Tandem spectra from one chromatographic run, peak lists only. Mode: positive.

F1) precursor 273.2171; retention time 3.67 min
pk 86.0939 61
pk 87.0884 3
pk 109.1014 5
pk 120.0793 4
pk 121.0616 4
pk 124.0519 6
pk 129.0679 3
pk 133.0523 4
pk 145.0452 4
pk 149.0943 4
pk 151.0213 5
pk 152.0615 4
pk 159.0916 5
pk 160.1310 70
pk 161.1374 14
pk 166.9335 7
pk 167.1279 3
pk 168.0835 7
pk 170.0603 4
pk 185.1336 5
pk 199.1801 24
pk 206.0737 5
pk 211.0472 5
pk 212.0166 4
pk 217.1157 5
pk 222.1060 7
pk 226.1250 5
pk 226.1694 7
pk 231.0567 5
pk 232.0738 3
pk 233.1645 3
pk 244.1355 3
pk 253.1149 5
pk 259.1059 5
pk 264.1505 5
pk 273.2178 100

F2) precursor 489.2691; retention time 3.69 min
pk 86.0942 42
pk 110.0674 8
pk 120.0791 27
pk 128.0554 7
pk 129.1006 36
pk 132.1002 9
pk 136.0782 11
pk 143.1145 9
pk 159.0881 10
pk 160.0889 7
pk 171.1117 7
pk 199.1828 10
pk 200.1386 8
pk 201.1224 16
pk 205.1173 7
pk 215.1299 7
pk 227.1727 12
pk 229.1179 12
pk 229.1539 75
pk 237.1289 8
pk 252.1439 7
pk 258.1198 7
pk 261.1546 8
pk 263.1416 9
pk 284.1234 7
pk 286.1498 7
pk 303.2042 7
pk 357.2073 8
pk 358.2046 7
pk 377.1558 7
pk 431.2423 7
pk 480.7766 8
pk 486.2933 9
pk 487.2993 17
pk 487.3422 7
pk 489.2686 100

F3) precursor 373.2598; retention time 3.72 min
pk 86.0933 56
pk 106.0618 9
pk 107.0476 7
pk 120.0776 8
pk 123.0935 9
pk 130.0632 13
pk 138.0389 7
pk 144.0788 100
pk 145.0801 9
pk 147.1204 10
pk 150.0809 7
pk 159.0904 14
pk 160.1297 17
pk 161.1050 41
pk 185.1654 14
pk 203.0548 8
pk 213.1619 19
pk 215.0847 9
pk 215.1225 38
pk 228.1079 8
pk 236.0583 8
pk 243.1172 11
pk 244.1239 8
pk 247.1358 9
pk 257.1634 13
pk 261.1189 7
pk 274.1915 63
pk 275.1963 12
pk 329.1682 7
pk 353.2480 8
pk 356.2397 18
pk 357.2087 16
pk 370.8692 8
pk 371.2001 15
pk 371.2514 12
pk 373.2609 92

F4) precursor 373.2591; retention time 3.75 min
pk 86.0923 41
pk 100.0742 13
pk 121.1011 15
pk 129.0485 10
pk 132.0999 12
pk 144.0786 36
pk 145.0830 11
pk 147.1079 12
pk 161.1029 22
pk 166.0632 13
pk 172.0956 12
pk 175.1101 11
pk 187.1431 18
pk 213.1595 17
pk 215.1194 49
pk 216.1514 16
pk 223.1654 11
pk 225.1285 12
pk 229.1584 16
pk 243.1251 15
pk 253.1284 14
pk 258.1572 14
pk 261.1829 11
pk 273.1577 10
pk 275.1936 12
pk 287.1770 11
pk 316.1544 10
pk 318.0811 10
pk 331.6637 12
pk 336.2525 11
pk 353.2476 24
pk 357.1923 12
pk 371.1728 15
pk 371.2082 33
pk 371.2521 73
pk 373.2624 100

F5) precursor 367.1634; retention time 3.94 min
pk 105.0551 4
pk 116.0682 7
pk 120.0818 6
pk 127.0740 4
pk 135.0773 6
pk 137.0782 4
pk 137.0978 3
pk 194.0732 4
pk 207.1306 4
pk 211.1075 3
pk 233.1564 4
pk 236.1716 4
pk 239.1032 4
pk 241.1245 4
pk 241.1478 4
pk 252.0994 4
pk 270.1086 38
pk 271.1159 8
pk 273.0643 4
pk 276.1036 4
pk 283.1867 4
pk 294.0309 3
pk 329.1773 4
pk 339.1718 4
pk 340.6683 5
pk 341.2628 4
pk 347.1955 3
pk 349.0865 5
pk 349.2462 8
pk 350.2533 7
pk 351.2248 6
pk 357.1757 4
pk 358.6670 4
pk 365.1253 7
pk 365.1948 13
pk 367.1639 100

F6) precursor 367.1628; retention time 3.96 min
pk 86.0843 3
pk 115.0804 3
pk 135.0458 3
pk 135.0819 4
pk 164.0012 3
pk 170.1265 4
pk 171.1208 3
pk 173.0568 4
pk 217.1150 4
pk 223.9019 3
pk 225.1247 6
pk 233.9745 3
pk 239.1830 3
pk 252.1159 4
pk 257.1877 3
pk 265.2287 4
pk 270.0797 5
pk 270.1109 34
pk 271.1136 5
pk 273.1868 3
pk 283.1313 4
pk 283.1773 3
pk 288.1971 5
pk 295.2064 4
pk 303.2038 6
pk 310.0722 3
pk 323.0998 3
pk 331.1935 8
pk 349.1348 4
pk 349.1987 4
pk 351.2597 4
pk 352.8573 3
pk 360.1707 4
pk 361.1814 3
pk 365.1201 6
pk 367.1642 100

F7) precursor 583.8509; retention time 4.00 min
pk 86.0940 42
pk 104.0520 27
pk 110.0674 45
pk 120.0824 57
pk 129.1009 44
pk 132.0992 33
pk 141.0709 25
pk 147.1115 27
pk 150.0885 27
pk 171.1463 38
pk 215.1349 29
pk 217.1378 24
pk 227.1700 27
pk 229.1566 90
pk 230.1552 35
pk 240.1392 23
pk 249.1320 23
pk 257.1300 23
pk 312.2291 50
pk 341.2205 30
pk 343.1636 60
pk 347.1656 29
pk 368.2153 26
pk 455.2864 41
pk 462.2838 24
pk 466.2603 26
pk 521.2809 28
pk 542.2557 27
pk 565.0149 26
pk 570.0959 24
pk 573.9919 31
pk 580.3100 43
pk 581.3312 46
pk 581.9551 27
pk 582.3446 32
pk 583.8441 100

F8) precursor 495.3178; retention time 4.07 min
pk 86.0949 16
pk 102.0565 3
pk 116.0698 3
pk 117.0675 4
pk 120.0790 7
pk 124.9947 4
pk 126.0190 8
pk 129.0712 6
pk 147.1120 3
pk 155.1121 4
pk 156.1390 5
pk 166.1204 4
pk 173.1325 4
pk 184.0714 18
pk 184.1307 11
pk 187.0925 3
pk 187.1093 4
pk 190.0863 19
pk 191.0913 4
pk 213.1231 100
pk 214.1190 9
pk 215.1341 4
pk 263.1411 3
pk 304.1460 5
pk 307.6830 4
pk 308.1711 3
pk 312.1915 12
pk 313.1944 4
pk 337.2484 4
pk 438.7316 3
pk 454.1271 3
pk 462.2665 5
pk 479.2919 5
pk 480.2911 4
pk 493.2440 5
pk 493.3356 4

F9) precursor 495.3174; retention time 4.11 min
pk 86.0939 7
pk 120.0636 7
pk 120.0809 7
pk 124.9944 5
pk 125.0602 5
pk 126.0152 6
pk 136.0708 6
pk 149.0969 4
pk 175.1514 4
pk 184.0705 6
pk 184.1325 6
pk 213.1219 100
pk 213.1591 5
pk 214.1247 14
pk 215.1329 6
pk 223.1109 4
pk 235.1107 5
pk 244.1668 7
pk 258.1595 6
pk 271.1474 4
pk 283.1991 6
pk 304.1555 16
pk 305.1575 6
pk 307.1739 4
pk 320.2361 5
pk 355.2655 8
pk 398.2769 4
pk 413.2672 4
pk 419.0916 5
pk 439.2305 5
pk 443.1942 4
pk 461.2572 6
pk 478.9728 5
pk 480.2790 17
pk 493.2467 6
pk 493.2812 8

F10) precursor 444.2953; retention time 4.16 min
pk 85.0235 5
pk 86.0947 11
pk 99.0716 6
pk 116.0677 6
pk 120.0794 5
pk 137.0947 6
pk 138.1289 4
pk 155.1078 6
pk 156.1107 6
pk 157.1316 7
pk 158.0790 5
pk 159.0912 7
pk 219.1196 4
pk 223.0946 6
pk 223.1705 14
pk 241.1039 6
pk 247.1658 5
pk 253.1099 8
pk 258.1390 6
pk 262.1450 6
pk 264.1629 5
pk 290.1230 4
pk 304.1528 4
pk 346.2546 6
pk 349.2007 6
pk 367.2025 9
pk 368.2502 7
pk 368.6521 5
pk 427.2869 7
pk 429.2963 5
pk 433.7423 5
pk 441.7662 4
pk 442.2528 7
pk 442.2920 10
pk 442.7469 9
pk 444.2959 100

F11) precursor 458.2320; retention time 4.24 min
pk 86.0927 95
pk 102.0523 94
pk 104.0537 59
pk 109.1011 33
pk 116.0609 49
pk 118.0851 56
pk 120.0777 100
pk 129.1006 71
pk 130.0610 37
pk 147.1143 36
pk 157.1032 36
pk 168.0696 39
pk 169.0735 35
pk 182.0853 40
pk 201.1222 38
pk 213.1611 53
pk 217.1604 56
pk 219.1384 43
pk 233.1561 39
pk 265.1791 41
pk 296.1479 100
pk 297.1463 44
pk 313.1554 41
pk 324.1492 63
pk 325.1559 34
pk 346.1501 35
pk 394.2012 35
pk 399.6907 36
pk 403.2510 36
pk 405.2528 45
pk 440.2465 55
pk 449.1794 34
pk 455.2017 46
pk 455.2615 36
pk 456.2135 40
pk 456.2823 53

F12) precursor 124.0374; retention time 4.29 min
pk 84.9559 5
pk 124.0370 100

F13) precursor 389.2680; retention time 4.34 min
pk 95.0821 5
pk 109.1007 5
pk 121.0994 6
pk 131.0864 6
pk 142.0830 5
pk 148.1201 5
pk 157.1029 5
pk 159.1153 5
pk 161.1299 4
pk 177.0921 6
pk 185.1303 5
pk 197.1303 9
pk 209.1264 7
pk 213.1260 4
pk 225.1654 7
pk 229.1559 4
pk 237.1615 7
pk 239.1800 4
pk 247.1675 7
pk 251.1776 5
pk 271.2064 7
pk 283.1645 4
pk 307.2474 4
pk 311.2347 5
pk 318.2220 5
pk 333.2232 6
pk 335.2348 19
pk 351.2249 12
pk 353.2499 60
pk 354.2503 19
pk 369.2377 4
pk 370.2391 5
pk 371.2574 100
pk 372.2608 27
pk 387.2521 12
pk 389.2687 78

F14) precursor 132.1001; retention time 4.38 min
pk 86.0943 100
pk 132.1023 61

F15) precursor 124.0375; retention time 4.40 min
pk 84.0497 6
pk 99.9494 8
pk 122.0189 6
pk 124.0373 100

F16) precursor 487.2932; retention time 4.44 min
pk 86.0935 10
pk 89.0568 7
pk 116.0667 9
pk 119.0838 4
pk 120.0770 8
pk 131.0803 6
pk 133.0846 5
pk 147.1172 5
pk 157.0975 4
pk 168.0993 4
pk 197.1284 6
pk 206.1052 4
pk 209.1336 6
pk 215.1293 7
pk 227.1380 4
pk 239.1796 8
pk 245.1445 4
pk 285.1858 8
pk 286.1679 5
pk 295.1672 5
pk 333.2221 7
pk 353.2521 6
pk 354.2766 7
pk 369.2444 18
pk 383.2554 6
pk 387.2448 7
pk 392.2102 6
pk 425.2575 5
pk 444.2043 7
pk 449.1478 6
pk 478.6671 4
pk 484.3050 19
pk 485.2228 6
pk 485.2586 7
pk 485.3141 21
pk 487.2912 100

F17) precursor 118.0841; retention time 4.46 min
pk 76.9290 5
pk 100.0709 14
pk 118.0842 100

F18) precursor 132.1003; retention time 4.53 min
pk 86.0936 91
pk 104.0036 5
pk 115.9559 10
pk 132.0995 100

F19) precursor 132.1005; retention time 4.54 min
pk 86.0958 70
pk 87.0953 5
pk 90.9462 7
pk 105.0718 7
pk 108.9822 9
pk 113.9566 7
pk 128.9517 9
pk 132.1005 100

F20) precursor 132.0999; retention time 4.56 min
pk 86.0939 97
pk 90.0522 9
pk 98.0145 11
pk 100.9421 8
pk 113.9605 17
pk 114.9558 6
pk 116.0630 8
pk 132.1021 100

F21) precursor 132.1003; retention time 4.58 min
pk 86.0931 51
pk 109.0152 9
pk 132.0989 100

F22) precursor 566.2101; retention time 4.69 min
pk 86.0905 2
pk 205.1129 2
pk 230.1224 2
pk 308.1765 2
pk 355.2630 3
pk 371.2624 2
pk 400.7460 2
pk 407.1843 3
pk 409.2033 11
pk 410.2013 2
pk 425.1977 2
pk 427.1641 3
pk 427.2132 26
pk 428.2224 7
pk 429.2168 2
pk 433.2278 4
pk 445.2257 50
pk 446.2263 10
pk 451.3000 2
pk 463.2353 11
pk 464.2383 4
pk 465.2398 2
pk 520.7977 2
pk 525.1811 16
pk 526.1944 4
pk 527.1894 3
pk 543.1929 100
pk 544.1982 25
pk 545.1961 7
pk 546.1885 2
pk 546.2352 3
pk 563.3254 3
pk 564.2601 2

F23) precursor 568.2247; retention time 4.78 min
pk 373.2793 2
pk 375.1893 3
pk 393.2115 25
pk 394.2091 5
pk 397.1975 2
pk 411.2214 52
pk 412.2238 17
pk 413.2267 2
pk 427.2192 4
pk 429.2306 25
pk 430.2349 11
pk 447.2407 29
pk 448.2439 5
pk 465.2501 8
pk 491.1764 2
pk 509.1861 9
pk 510.1967 2
pk 527.1990 65
pk 528.2006 14
pk 529.1944 5
pk 545.2088 100
pk 546.2092 21
pk 547.2115 7
pk 548.2028 4

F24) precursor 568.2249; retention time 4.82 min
pk 301.1120 2
pk 355.2692 5
pk 373.2731 6
pk 393.2115 21
pk 394.2121 4
pk 409.2026 3
pk 411.1736 3
pk 411.2220 41
pk 412.2213 11
pk 429.2320 24
pk 430.2330 5
pk 447.2415 24
pk 448.2433 5
pk 465.2558 6
pk 491.1699 3
pk 509.1888 12
pk 510.1796 2
pk 511.1827 3
pk 527.1018 2
pk 527.1965 63
pk 528.1987 20
pk 529.1993 5
pk 545.2081 100
pk 546.2111 22
pk 547.2051 7

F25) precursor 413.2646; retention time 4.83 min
pk 111.0782 5
pk 157.1277 5
pk 159.1190 5
pk 165.1202 5
pk 182.0786 4
pk 187.1524 4
pk 206.1389 6
pk 207.0830 6
pk 209.1153 5
pk 215.1354 6
pk 223.1474 4
pk 227.0063 4
pk 227.9589 5
pk 228.1618 4
pk 255.0456 4
pk 269.1587 7
pk 279.1378 5
pk 279.2168 5
pk 287.1215 5
pk 295.1548 4
pk 295.1925 8
pk 295.2253 4
pk 303.2306 4
pk 321.1901 4
pk 323.1375 4
pk 329.2591 5
pk 361.2279 5
pk 366.1584 5
pk 371.6740 4
pk 376.7488 4
pk 380.6895 4
pk 395.2359 8
pk 397.2379 5
pk 397.3112 4
pk 402.2076 4
pk 413.2662 100

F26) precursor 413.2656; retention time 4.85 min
pk 118.0574 4
pk 125.0551 4
pk 130.0591 4
pk 134.0713 3
pk 135.1136 3
pk 152.1180 4
pk 179.1038 4
pk 181.0661 4
pk 181.0858 4
pk 184.1417 5
pk 187.1491 4
pk 189.1203 4
pk 195.1188 4
pk 197.1374 4
pk 198.1458 4
pk 201.1220 9
pk 296.2582 4
pk 297.1960 4
pk 303.2336 3
pk 347.6988 4
pk 356.2591 3
pk 359.2202 5
pk 370.3035 4
pk 379.2949 5
pk 380.1997 6
pk 393.2357 5
pk 393.2843 4
pk 395.2549 4
pk 396.1711 4
pk 397.2759 9
pk 398.2738 4
pk 399.1876 4
pk 403.2417 5
pk 411.2414 8
pk 411.2723 10
pk 413.2663 100

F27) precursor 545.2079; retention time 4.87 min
pk 175.1514 29
pk 195.1205 20
pk 214.1104 26
pk 225.1217 31
pk 229.0914 26
pk 255.1367 22
pk 262.1259 19
pk 266.1656 22
pk 287.0933 19
pk 297.2279 22
pk 337.2187 22
pk 355.2617 26
pk 358.1932 20
pk 393.2089 25
pk 394.2193 21
pk 397.3159 24
pk 409.1826 30
pk 410.2724 22
pk 411.2203 93
pk 425.1688 26
pk 426.2096 23
pk 429.2269 73
pk 429.2974 100
pk 430.2965 35
pk 447.2422 60
pk 448.2866 28
pk 457.5020 20
pk 461.2334 20
pk 525.8316 20
pk 527.1994 84
pk 528.2109 27
pk 542.3446 26
pk 543.1632 24
pk 543.2892 26
pk 543.3273 44
pk 543.3665 20

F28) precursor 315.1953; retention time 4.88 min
pk 119.0804 4
pk 129.0721 6
pk 133.0976 8
pk 143.0853 8
pk 153.0907 9
pk 157.1054 5
pk 167.1126 4
pk 169.1005 10
pk 181.1017 7
pk 182.1074 10
pk 187.1345 8
pk 189.1266 10
pk 195.1144 21
pk 207.0758 5
pk 207.1200 5
pk 209.1285 12
pk 210.1376 4
pk 212.1535 4
pk 213.1260 8
pk 221.1346 7
pk 222.0689 5
pk 223.1555 6
pk 250.1283 5
pk 250.1611 4
pk 251.1792 47
pk 252.1908 8
pk 260.1406 4
pk 269.1897 100
pk 270.1628 7
pk 270.1915 18
pk 280.2314 4
pk 294.1229 5
pk 295.1346 5
pk 297.1862 13
pk 298.1819 10
pk 315.1953 57

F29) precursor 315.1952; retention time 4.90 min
pk 119.0855 4
pk 130.0739 5
pk 141.0707 5
pk 142.0766 4
pk 143.0856 4
pk 145.0983 6
pk 157.0994 5
pk 169.0984 5
pk 171.1115 5
pk 175.1112 6
pk 181.1012 4
pk 182.1111 4
pk 183.1195 5
pk 189.1248 4
pk 195.1186 14
pk 209.1312 16
pk 211.1485 7
pk 213.1264 9
pk 221.1351 5
pk 223.1474 4
pk 227.1488 5
pk 236.1545 8
pk 251.1806 62
pk 252.1845 8
pk 255.1793 10
pk 269.1318 4
pk 269.1895 100
pk 270.1915 23
pk 271.2042 8
pk 291.1627 4
pk 292.1572 4
pk 295.2211 5
pk 297.1870 15
pk 298.1840 7
pk 313.2159 4
pk 315.1958 60

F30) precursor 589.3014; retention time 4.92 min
pk 86.0954 5
pk 120.0786 6
pk 129.1029 9
pk 135.1136 4
pk 159.0876 6
pk 170.0577 5
pk 256.1500 4
pk 299.1390 49
pk 300.1408 8
pk 301.1570 4
pk 332.1789 10
pk 333.1820 17
pk 334.1828 4
pk 346.1919 28
pk 347.2001 7
pk 348.2064 12
pk 385.2078 4
pk 392.1984 7
pk 393.1941 5
pk 405.2051 5
pk 406.2122 9
pk 407.2159 8
pk 421.2370 10
pk 447.2356 7
pk 463.2066 4
pk 464.2180 35
pk 465.2225 37
pk 466.2332 71
pk 467.2396 32
pk 527.1892 4
pk 545.2070 6
pk 579.3223 5
pk 579.5695 9
pk 586.2931 5
pk 587.2863 7
pk 589.3023 100

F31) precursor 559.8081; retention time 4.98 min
pk 84.0791 39
pk 86.0935 100
pk 92.0483 33
pk 120.0740 50
pk 136.0739 87
pk 183.1101 34
pk 184.1297 31
pk 195.0918 38
pk 198.1121 36
pk 201.1206 58
pk 217.0844 33
pk 229.1164 43
pk 244.0867 35
pk 355.2564 34
pk 357.1972 34
pk 373.2732 54
pk 389.2639 39
pk 391.2825 32
pk 457.3287 55
pk 462.2598 44
pk 463.2998 33
pk 467.2263 33
pk 480.1915 44
pk 482.3480 39
pk 519.3277 41
pk 524.3386 34
pk 535.7916 48
pk 556.3258 36
pk 556.7766 43
pk 557.3069 41
pk 558.2643 38
pk 559.8072 90

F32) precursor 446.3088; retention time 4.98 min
pk 85.0267 35
pk 123.0802 18
pk 130.9999 13
pk 135.0437 15
pk 135.1146 13
pk 147.1138 19
pk 162.1370 13
pk 173.1375 12
pk 183.1402 15
pk 186.1086 15
pk 189.1650 13
pk 190.0489 14
pk 203.1539 13
pk 227.0910 23
pk 237.1526 16
pk 243.1415 14
pk 245.1405 19
pk 264.1253 13
pk 287.1635 15
pk 298.1576 14
pk 383.2249 22
pk 390.2671 16
pk 398.2340 20
pk 409.2574 14
pk 410.2512 13
pk 411.2826 14
pk 414.3222 22
pk 426.2179 17
pk 428.3080 21
pk 429.2549 21
pk 429.3029 13
pk 443.2426 19
pk 443.7841 13
pk 444.2401 32
pk 444.2942 93
pk 446.3140 100

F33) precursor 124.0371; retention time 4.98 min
pk 123.0537 11
pk 123.1067 4
pk 124.0361 100
pk 124.0817 11

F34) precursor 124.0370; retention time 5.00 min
pk 81.0480 4
pk 90.9445 6
pk 124.0377 100

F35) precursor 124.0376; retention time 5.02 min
pk 113.9626 5
pk 124.0369 100

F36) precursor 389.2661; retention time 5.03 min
pk 133.0986 10
pk 145.0594 12
pk 159.1142 11
pk 179.1083 10
pk 183.1144 15
pk 185.1273 14
pk 208.1479 10
pk 208.1688 31
pk 209.1502 21
pk 209.1727 12
pk 211.1490 14
pk 214.1684 10
pk 226.1378 10
pk 261.1819 10
pk 266.1613 18
pk 294.1520 60
pk 295.1556 21
pk 297.1885 10
pk 335.2337 15
pk 337.2501 12
pk 353.1922 11
pk 353.2471 66
pk 354.2469 10
pk 355.2648 61
pk 369.1851 64
pk 369.2463 27
pk 370.1845 20
pk 371.2578 94
pk 372.2508 13
pk 373.2334 16
pk 373.2768 51
pk 377.2278 10
pk 387.1492 20
pk 387.1905 53
pk 387.2496 91
pk 389.2689 100

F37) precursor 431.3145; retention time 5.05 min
pk 95.0816 10
pk 107.0875 9
pk 119.0817 9
pk 121.0988 10
pk 129.0872 12
pk 136.1205 9
pk 145.1079 9
pk 157.0883 9
pk 159.1153 26
pk 173.1337 10
pk 197.1214 9
pk 199.1471 17
pk 213.1597 19
pk 227.1764 17
pk 255.2021 10
pk 285.1833 9
pk 291.1905 9
pk 297.0734 9
pk 347.2540 9
pk 355.2405 15
pk 355.2633 18
pk 357.0371 10
pk 381.3187 17
pk 388.1481 9
pk 389.1988 9
pk 400.1363 9
pk 412.2246 12
pk 413.3057 100
pk 414.3149 12
pk 417.2318 11
pk 417.3378 19
pk 425.6910 11
pk 426.2159 9
pk 429.2082 12
pk 429.2661 22
pk 431.3159 60

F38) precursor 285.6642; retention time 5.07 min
pk 81.0663 9
pk 107.0853 11
pk 135.1186 8
pk 157.1016 9
pk 159.1191 9
pk 161.1291 15
pk 185.1331 7
pk 193.0371 15
pk 196.0923 15
pk 204.1043 10
pk 206.1126 30
pk 213.1590 8
pk 215.1190 64
pk 216.1244 13
pk 217.0461 8
pk 219.1358 12
pk 224.1242 100
pk 226.0986 7
pk 228.1303 7
pk 233.1295 70
pk 239.1802 7
pk 242.1362 51
pk 251.1389 61
pk 252.1439 12
pk 252.1880 8
pk 253.1125 8
pk 253.9895 7
pk 260.1458 58
pk 262.1425 13
pk 263.1471 31
pk 270.1929 10
pk 272.1561 50
pk 283.1595 8

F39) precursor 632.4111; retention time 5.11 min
pk 147.1201 9
pk 159.1169 11
pk 163.1129 7
pk 175.1116 8
pk 181.1218 7
pk 208.1104 7
pk 209.1292 8
pk 213.0858 6
pk 213.1673 6
pk 221.1664 8
pk 245.1429 9
pk 275.2017 8
pk 291.1383 6
pk 355.2626 59
pk 356.2191 6
pk 356.2634 21
pk 373.2708 27
pk 374.2696 8
pk 388.2437 5
pk 391.2912 6
pk 393.2087 15
pk 411.2220 10
pk 412.2214 7
pk 429.2290 25
pk 431.2852 9
pk 447.2410 46
pk 448.2424 7
pk 465.2503 30
pk 483.2646 7
pk 532.5560 6
pk 605.8986 20
pk 614.3871 7
pk 616.0517 6
pk 622.9088 6
pk 630.3866 9
pk 632.4137 100

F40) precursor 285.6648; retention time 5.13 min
pk 95.0814 5
pk 164.0769 7
pk 169.0651 5
pk 170.0973 4
pk 183.0829 5
pk 185.0480 6
pk 185.0951 5
pk 191.1014 6
pk 193.0538 6
pk 196.0947 18
pk 200.1073 7
pk 203.0646 5
pk 205.0988 6
pk 206.1125 22
pk 206.8202 6
pk 209.1314 6
pk 215.1197 55
pk 218.1257 8
pk 224.1249 100
pk 225.0987 6
pk 225.1290 12
pk 227.1294 7
pk 233.1314 46
pk 234.1278 9
pk 242.1360 25
pk 251.1422 32
pk 260.1440 19
pk 262.8483 8
pk 263.1531 22
pk 269.1047 5
pk 269.1850 6
pk 271.1212 9
pk 272.1533 28
pk 273.1131 6
pk 273.1627 7
pk 274.1560 9

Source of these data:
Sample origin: Mus musculus
Mass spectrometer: maXis
Preparation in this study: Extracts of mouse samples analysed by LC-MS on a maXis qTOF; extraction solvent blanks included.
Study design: Mouse liver samples from models of steatohepatitis progressing to hepatocellular carcinoma (MUP-uPA diet model and STAM model) with different immune-deficient genotypes. Metabolomics compares genotypes against wild type.
Model: MUP-uPA
Genotype: Iga knockout
Dataset: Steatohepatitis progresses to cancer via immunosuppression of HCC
